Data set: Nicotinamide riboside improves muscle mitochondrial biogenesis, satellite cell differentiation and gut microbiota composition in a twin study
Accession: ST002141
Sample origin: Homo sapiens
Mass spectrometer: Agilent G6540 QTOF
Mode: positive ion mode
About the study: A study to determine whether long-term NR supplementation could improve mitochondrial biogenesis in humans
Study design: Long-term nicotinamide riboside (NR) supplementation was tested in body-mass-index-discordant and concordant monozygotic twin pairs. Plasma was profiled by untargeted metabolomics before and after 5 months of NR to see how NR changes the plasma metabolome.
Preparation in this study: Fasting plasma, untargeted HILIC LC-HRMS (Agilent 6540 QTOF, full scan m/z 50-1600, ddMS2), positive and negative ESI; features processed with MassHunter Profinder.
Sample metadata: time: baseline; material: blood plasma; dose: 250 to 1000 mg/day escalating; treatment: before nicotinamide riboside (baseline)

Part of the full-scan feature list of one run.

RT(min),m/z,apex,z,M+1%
1.20,171.147,4.9e2,-,-
1.20,369.348,4.4e2,-,-
1.20,606.291,4.3e2,-,-
1.21,617.463,8.1e2,-,-
1.21,402.285,6.7e2,-,-
1.21,680.512,4.5e2,-,-
1.21,334.308,4.2e2,-,-
1.22,549.373,2.1e3,-,-
1.22,562.326,1.6e3,-,-
1.22,613.258,8.1e2,-,-
1.22,168.121,7.4e2,-,-
1.22,580.431,7.2e2,-,-
1.22,257.222,6.8e2,-,-
1.22,623.286,6.2e2,-,-
1.22,1088.675,4.8e2,-,-
1.22,170.128,4.8e2,-,-
1.22,109.076,4.6e2,-,-
1.22,602.351,4.0e2,-,-
1.23,595.347,7.2e2,-,-
1.23,585.272,7.2e2,-,-
1.23,229.198,6.7e2,-,-
1.23,391.286,5.8e2,-,-
1.23,310.203,5.6e2,-,-
1.23,300.202,5.6e2,-,-
1.23,214.180,4.9e2,-,-
1.23,242.223,4.7e2,-,-
1.23,213.140,4.0e2,-,-
1.23,564.307,3.7e2,-,-
1.24,1003.707,2.0e3,1,45
1.24,336.319,9.7e2,-,-
1.24,611.242,9.1e2,-,-
1.24,621.275,6.6e2,-,-
1.24,322.286,6.4e2,-,-
1.24,732.342,5.4e2,-,-
1.24,131.162,5.4e2,-,-
1.24,410.350,4.6e2,-,-
1.24,720.572,4.0e2,-,-
1.25,594.484,1.5e3,1,33
1.25,139.123,1.4e3,-,-
1.25,504.343,1.4e3,-,-
1.25,469.394,1.1e3,-,-
1.25,578.416,1.1e3,-,-
1.25,234.220,7.0e2,-,-
1.25,1281.927,5.9e2,-,-
1.25,111.091,4.7e2,-,-
1.25,563.332,4.2e2,-,-
1.26,258.170,1.9e3,-,-
1.26,593.334,1.5e3,1,34
1.26,276.196,1.4e3,-,-
1.26,502.329,1.4e3,1,38
1.26,574.385,1.0e3,-,-
1.26,591.451,8.8e2,-,-
1.26,717.553,8.4e2,-,-
1.26,619.257,7.0e2,-,-
1.26,122.054,6.4e2,-,-
1.26,585.372,6.0e2,-,-
1.26,364.306,4.7e2,-,-
1.26,59.060,4.4e2,-,-
1.26,1303.912,4.4e2,1,83
1.27,596.369,1.8e3,1,35
1.27,558.295,1.8e3,1,32
1.27,999.677,1.4e3,1,67
1.27,440.243,1.2e3,-,-
1.27,598.385,9.6e2,-,-
1.27,1029.686,9.5e2,-,-
1.27,719.568,8.7e2,-,-
1.27,591.318,6.7e2,-,-
1.27,609.228,5.8e2,-,-
1.27,290.285,5.5e2,-,-
1.27,181.133,5.3e2,-,-
1.27,601.471,5.0e2,-,-
1.27,1305.933,4.7e2,1,63
1.27,1280.922,4.5e2,-,-
1.28,566.453,1.3e3,1,35
1.28,466.326,9.7e2,-,-
1.28,590.454,8.6e2,-,-
1.28,195.184,5.7e2,-,-
1.28,347.314,5.7e2,-,-
1.28,601.264,4.6e2,-,-
1.28,174.126,3.8e2,-,-
1.29,975.677,8.4e2,1,84
1.29,585.230,7.9e2,-,-
1.29,1511.000,7.9e2,-,-
1.29,1277.902,7.2e2,1,80
1.29,1254.906,6.8e2,1,83
1.29,497.120,5.3e2,-,-
1.29,283.175,4.8e2,-,-
1.29,1080.563,4.7e2,-,-
1.29,453.344,3.9e2,-,-
1.30,564.440,1.7e3,1,42
1.30,128.082,1.7e3,-,-
1.30,1044.586,5.9e2,-,-
1.30,289.295,4.5e2,-,-
1.30,484.404,3.7e2,-,-
1.31,595.259,1.1e3,-,-
1.31,590.321,1.0e3,-,-
1.31,369.345,4.6e2,-,-
1.31,213.144,4.0e2,-,-
1.31,629.503,3.8e2,-,-
1.31,672.528,3.7e2,-,-
